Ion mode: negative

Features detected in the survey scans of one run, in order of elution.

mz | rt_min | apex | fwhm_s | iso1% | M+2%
110.949 | 8.83 | 5.5e0 | 5 | - | -
137.012 | 8.84 | 3.9e1 | 16 | - | -
146.940 | 8.84 | 2.2e1 | 7 | - | -
218.873 | 8.84 | 1.2e1 | 6 | - | -
125.877 | 8.84 | 1.0e1 | 12 | - | -
102.950 | 8.85 | 3.5e1 | 7 | - | -
134.992 | 8.88 | 1.1e1 | 5 | - | -
187.987 | 8.88 | 8.1e0 | 4 | - | -
144.926 | 8.89 | 3.4e1 | 20 | - | -
117.930 | 8.89 | 3.0e1 | 8 | - | -
165.907 | 8.90 | 8.1e0 | 8 | - | -
145.934 | 8.91 | 2.0e1 | 7 | - | -
103.925 | 8.91 | 1.9e1 | 6 | - | -
143.991 | 8.91 | 8.1e0 | 7 | - | -
125.932 | 8.91 | 2.7e1 | 28 | - | -
174.882 | 8.91 | 1.7e1 | 11 | - | -
134.898 | 8.92 | 1.8e1 | 17 | - | -
135.904 | 8.92 | 7.1e0 | 6 | - | -
187.850 | 8.93 | 1.1e1 | 6 | - | -
136.895 | 8.93 | 9.1e0 | 3 | - | -
216.853 | 8.94 | 7.1e0 | 6 | - | -
556.024 | 8.95 | 2.6e1 | 4 | - | -
134.988 | 8.95 | 1.2e1 | 5 | - | -
693.342 | 8.96 | 1.4e1 | 3 | - | -
633.034 | 8.96 | 1.2e1 | 4 | - | -
127.874 | 8.96 | 6.1e0 | 4 | - | -
206.978 | 8.97 | 2.5e1 | 5 | - | -
676.020 | 8.97 | 2.1e1 | 7 | - | -
647.023 | 8.98 | 3.4e1 | 6 | - | -
144.923 | 8.98 | 2.9e1 | 5 | - | -
647.327 | 8.98 | 2.5e1 | 6 | - | -
678.034 | 8.99 | 1.6e1 | 6 | - | -
134.995 | 8.99 | 1.4e1 | 6 | - | -
117.934 | 9.00 | 3.0e1 | 10 | - | -
528.104 | 9.00 | 2.4e1 | 6 | - | -
216.853 | 9.01 | 7.1e0 | 6 | - | -
145.933 | 9.02 | 1.7e1 | 6 | - | -
101.937 | 9.02 | 2.0e1 | 12 | - | -
526.095 | 9.03 | 8.1e0 | 6 | - | -
173.937 | 9.03 | 6.8e0 | 3 | - | -
